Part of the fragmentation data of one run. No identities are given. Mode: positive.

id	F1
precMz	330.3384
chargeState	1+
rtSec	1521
77.101: I = 77
106.112: I = 47
118.107: I = 28
119.045: I = 7
138.111: I = 5
159.113: I = 37
187.049: I = 6
230.216: I = 15
236.045: I = 8
249.162: I = 16
268.272: I = 78
270.191: I = 6
281.121: I = 24
288.361: I = 35
300.088: I = 27
306.301: I = 19
311.787: I = 100
313.222: I = 37

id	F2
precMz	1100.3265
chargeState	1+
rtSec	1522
410.691: I = 11
495.437: I = 12
523.338: I = 19
577.634: I = 9
578.673: I = 10
916.798: I = 19
956.845: I = 13
982.487: I = 12
997.730: I = 11
1015.630: I = 11
1018.906: I = 17
1040.824: I = 100
1041.879: I = 79
1054.827: I = 9
1074.136: I = 13
1074.906: I = 19
1076.112: I = 37
1081.920: I = 14

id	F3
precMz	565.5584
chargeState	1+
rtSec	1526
127.092: I = 15
141.121: I = 10
155.186: I = 15
169.071: I = 21
183.174: I = 18
197.239: I = 12
239.209: I = 15
253.271: I = 28
281.228: I = 45
282.215: I = 9
291.232: I = 35
297.257: I = 37
299.267: I = 20
309.267: I = 100
310.355: I = 9
327.279: I = 20
547.573: I = 27
548.376: I = 11

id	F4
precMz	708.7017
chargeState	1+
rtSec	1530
300.261: I = 8
306.334: I = 7
320.093: I = 8
358.304: I = 21
368.395: I = 4
381.470: I = 16
423.340: I = 8
523.515: I = 2
542.826: I = 5
621.238: I = 13
632.733: I = 100
648.027: I = 6
650.623: I = 79
651.675: I = 10
654.279: I = 6
676.876: I = 19
690.719: I = 28
691.472: I = 7

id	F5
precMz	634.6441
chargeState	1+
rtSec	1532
265.312: I = 32
266.300: I = 5
282.317: I = 4
283.314: I = 4
603.709: I = 8
604.679: I = 3
615.120: I = 7
615.932: I = 100
616.706: I = 20

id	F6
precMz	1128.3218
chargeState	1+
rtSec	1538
149.046: I = 72
167.057: I = 33
221.085: I = 65
222.086: I = 17
225.044: I = 80
226.044: I = 18
239.096: I = 71
240.097: I = 19
281.053: I = 38
285.011: I = 48
299.063: I = 100
300.064: I = 32
341.019: I = 27
355.072: I = 88
356.072: I = 34
359.031: I = 84
360.030: I = 34
415.039: I = 25

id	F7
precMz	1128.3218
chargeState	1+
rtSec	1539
149.046: I = 62
167.056: I = 31
221.086: I = 65
225.044: I = 77
239.096: I = 63
281.053: I = 34
285.012: I = 41
295.105: I = 6
299.064: I = 96
341.020: I = 28
344.978: I = 17
355.072: I = 95
359.031: I = 100
400.986: I = 14
415.039: I = 26
418.998: I = 13
429.091: I = 21
475.007: I = 7

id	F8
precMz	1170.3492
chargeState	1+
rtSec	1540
591.895: I = 66
594.376: I = 71
603.486: I = 28
740.162: I = 23
822.545: I = 64
894.038: I = 61
899.981: I = 28
901.809: I = 100
939.033: I = 36
983.732: I = 32
1087.454: I = 86
1111.798: I = 41
1112.797: I = 56
1128.813: I = 32
1151.959: I = 68
1153.263: I = 74
1153.977: I = 62
1155.289: I = 28

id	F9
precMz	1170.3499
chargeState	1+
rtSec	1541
543.594: I = 60
887.869: I = 10
999.021: I = 37
1006.506: I = 11
1025.780: I = 64
1071.083: I = 72
1088.524: I = 27
1116.453: I = 57
1153.094: I = 100

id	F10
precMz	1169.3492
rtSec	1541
426.176: I = 38
605.590: I = 47
617.300: I = 36
736.686: I = 17
864.636: I = 20
916.773: I = 21
928.882: I = 27
1011.207: I = 43
1024.480: I = 24
1051.045: I = 85
1052.141: I = 22
1052.773: I = 17
1053.938: I = 20
1100.947: I = 100
1108.932: I = 29
1120.801: I = 30
1150.700: I = 18
1152.779: I = 72

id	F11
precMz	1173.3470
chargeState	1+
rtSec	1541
353.161: I = 14
427.343: I = 28
543.422: I = 41
569.594: I = 20
571.521: I = 27
600.851: I = 33
607.258: I = 15
612.353: I = 27
1030.704: I = 7
1055.218: I = 8
1109.581: I = 13
1116.155: I = 100
1117.302: I = 19
1121.592: I = 20
1127.529: I = 11
1155.947: I = 18
1156.808: I = 31

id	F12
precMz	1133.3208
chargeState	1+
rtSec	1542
280.964: I = 24
282.005: I = 28
341.012: I = 29
341.952: I = 27
342.964: I = 27
355.035: I = 64
356.041: I = 53
357.031: I = 81
358.020: I = 28
358.996: I = 20
429.027: I = 43
430.076: I = 67
431.094: I = 100
432.041: I = 72
433.063: I = 32
505.091: I = 20
506.059: I = 22
1050.736: I = 52

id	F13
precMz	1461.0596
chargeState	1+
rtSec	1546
575.355: I = 11
576.528: I = 11
589.542: I = 17
718.458: I = 11
788.530: I = 14
853.404: I = 36
854.417: I = 40
857.474: I = 15
866.354: I = 19
867.504: I = 32
868.445: I = 38
871.518: I = 60
872.455: I = 60
879.426: I = 20
880.362: I = 13
885.418: I = 100
886.479: I = 78
1203.693: I = 11

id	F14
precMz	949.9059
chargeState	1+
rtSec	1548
132.067: I = 2
268.302: I = 7
338.308: I = 16
399.361: I = 100
399.441: I = 1
605.603: I = 73
949.909: I = 4

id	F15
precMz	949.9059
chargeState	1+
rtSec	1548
268.302: I = 4
338.314: I = 1
605.678: I = 100
606.290: I = 40
931.828: I = 2

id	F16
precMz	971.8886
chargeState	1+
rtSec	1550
840.893: I = 5
939.919: I = 100
940.902: I = 64
953.965: I = 4

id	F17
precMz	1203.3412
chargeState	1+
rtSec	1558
149.046: I = 69
167.057: I = 40
221.086: I = 57
225.045: I = 84
239.097: I = 64
281.053: I = 34
285.012: I = 41
299.064: I = 100
300.064: I = 31
301.062: I = 19
341.020: I = 27
355.072: I = 67
356.072: I = 28
357.070: I = 24
359.030: I = 89
360.031: I = 28
361.028: I = 28
415.039: I = 22

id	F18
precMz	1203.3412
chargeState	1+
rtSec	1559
149.046: I = 63
167.057: I = 28
221.086: I = 62
225.044: I = 72
226.045: I = 15
239.097: I = 60
240.097: I = 15
281.053: I = 34
285.011: I = 37
299.064: I = 100
300.065: I = 32
341.020: I = 23
344.979: I = 16
355.072: I = 70
356.072: I = 26
359.031: I = 79
360.031: I = 34
415.039: I = 22

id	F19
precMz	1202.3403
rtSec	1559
149.046: I = 45
167.057: I = 21
221.086: I = 57
225.044: I = 53
239.097: I = 57
281.053: I = 33
285.012: I = 23
295.105: I = 10
299.064: I = 90
341.020: I = 24
344.979: I = 11
355.072: I = 100
359.031: I = 77
400.987: I = 7
415.039: I = 37
418.997: I = 8
429.091: I = 39
475.007: I = 7

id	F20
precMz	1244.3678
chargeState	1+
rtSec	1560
382.146: I = 17
838.788: I = 26
896.691: I = 100
897.682: I = 40
905.466: I = 23
922.669: I = 29
923.617: I = 32
1113.694: I = 19
1163.875: I = 38
1173.768: I = 12
1189.955: I = 12
1191.993: I = 13
1198.998: I = 18
1209.944: I = 20
1226.124: I = 38
1226.760: I = 75
1227.409: I = 44
1228.160: I = 62

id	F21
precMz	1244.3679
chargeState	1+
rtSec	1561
603.684: I = 19
621.197: I = 8
788.522: I = 9
881.321: I = 12
904.550: I = 24
905.417: I = 33
923.800: I = 33
938.442: I = 4
954.309: I = 11
996.509: I = 25
1058.960: I = 11
1101.770: I = 9
1183.852: I = 54
1185.792: I = 40
1213.817: I = 5
1220.402: I = 38
1226.034: I = 100
1227.197: I = 7

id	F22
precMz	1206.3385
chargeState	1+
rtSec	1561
149.046: I = 100
167.056: I = 29
221.086: I = 71
222.086: I = 29
225.045: I = 70
227.041: I = 40
239.097: I = 87
281.052: I = 32
285.011: I = 39
299.064: I = 82
300.064: I = 39
301.062: I = 44
355.072: I = 47
356.072: I = 36
357.070: I = 52
359.030: I = 63
360.028: I = 43
361.027: I = 72

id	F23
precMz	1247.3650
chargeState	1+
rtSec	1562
638.509: I = 38
685.668: I = 47
784.773: I = 30
835.735: I = 58
922.842: I = 56
924.159: I = 28
969.856: I = 16
1109.223: I = 49
1160.292: I = 54
1165.029: I = 77
1194.164: I = 33
1216.160: I = 48
1217.288: I = 46
1226.944: I = 100
1229.279: I = 42
1230.104: I = 30
1231.562: I = 16

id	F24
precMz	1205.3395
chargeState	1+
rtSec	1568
281.064: I = 88
282.033: I = 28
282.981: I = 23
327.064: I = 25
341.056: I = 65
342.003: I = 55
355.072: I = 88
356.083: I = 47
357.047: I = 72
429.155: I = 69
430.135: I = 100
431.085: I = 80
503.167: I = 28
504.161: I = 48
505.140: I = 45
1122.881: I = 33
1161.529: I = 23
1176.914: I = 24

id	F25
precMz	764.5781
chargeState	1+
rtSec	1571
465.336: I = 56
467.409: I = 2
491.537: I = 6
493.393: I = 100
495.511: I = 9
497.514: I = 3
519.414: I = 31
521.436: I = 35
547.418: I = 39
549.450: I = 4
575.479: I = 33
603.542: I = 12
623.367: I = 4
729.707: I = 3
745.544: I = 11
746.562: I = 29
747.597: I = 23
748.554: I = 2

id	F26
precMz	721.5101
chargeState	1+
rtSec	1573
184.073: I = 100
185.081: I = 13
240.214: I = 24
387.128: I = 13
397.162: I = 48
437.241: I = 73
464.511: I = 25
595.397: I = 84
597.547: I = 16
619.578: I = 13
623.694: I = 21
636.556: I = 19
639.413: I = 21
661.013: I = 29
662.886: I = 16
702.896: I = 71
703.676: I = 59
704.432: I = 13

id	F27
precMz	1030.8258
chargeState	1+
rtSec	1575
480.398: I = 9
504.436: I = 65
748.657: I = 15
766.645: I = 100
776.696: I = 9
847.035: I = 9
847.743: I = 11
858.192: I = 10
948.076: I = 15
948.902: I = 57
962.822: I = 55
969.128: I = 9
970.725: I = 49
971.516: I = 31
972.832: I = 17
1000.867: I = 12
1011.953: I = 22
1012.794: I = 30

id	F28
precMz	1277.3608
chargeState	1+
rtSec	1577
281.000: I = 50
282.009: I = 14
283.069: I = 11
324.940: I = 16
327.022: I = 16
341.042: I = 40
342.013: I = 14
343.021: I = 13
355.062: I = 100
356.070: I = 39
357.140: I = 28
415.149: I = 12
429.060: I = 93
430.104: I = 46
431.122: I = 29
503.079: I = 49
504.177: I = 24
505.139: I = 16

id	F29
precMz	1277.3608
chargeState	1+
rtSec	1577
267.009: I = 12
281.011: I = 51
281.985: I = 17
324.991: I = 16
326.977: I = 9
340.977: I = 45
341.982: I = 15
355.059: I = 100
356.049: I = 41
415.068: I = 9
416.046: I = 6
429.067: I = 72
430.080: I = 44
503.011: I = 41
504.095: I = 32
577.075: I = 9
1241.923: I = 7
1244.012: I = 7

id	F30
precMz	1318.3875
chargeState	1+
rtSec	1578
755.457: I = 68
761.170: I = 45
890.274: I = 18
1015.648: I = 43
1041.441: I = 31
1188.196: I = 41
1259.079: I = 30
1261.834: I = 52
1264.567: I = 51
1271.662: I = 21
1277.319: I = 30
1301.337: I = 100
1301.970: I = 47

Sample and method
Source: Homo sapiens
Mass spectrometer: LTQ Orbitrap Velos
Study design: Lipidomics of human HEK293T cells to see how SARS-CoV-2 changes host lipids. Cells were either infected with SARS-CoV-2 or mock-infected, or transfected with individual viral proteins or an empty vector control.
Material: cells
Time: 48 h
Strain: HEK293T
Treatment: viral protein NSP7 plasmid
Title: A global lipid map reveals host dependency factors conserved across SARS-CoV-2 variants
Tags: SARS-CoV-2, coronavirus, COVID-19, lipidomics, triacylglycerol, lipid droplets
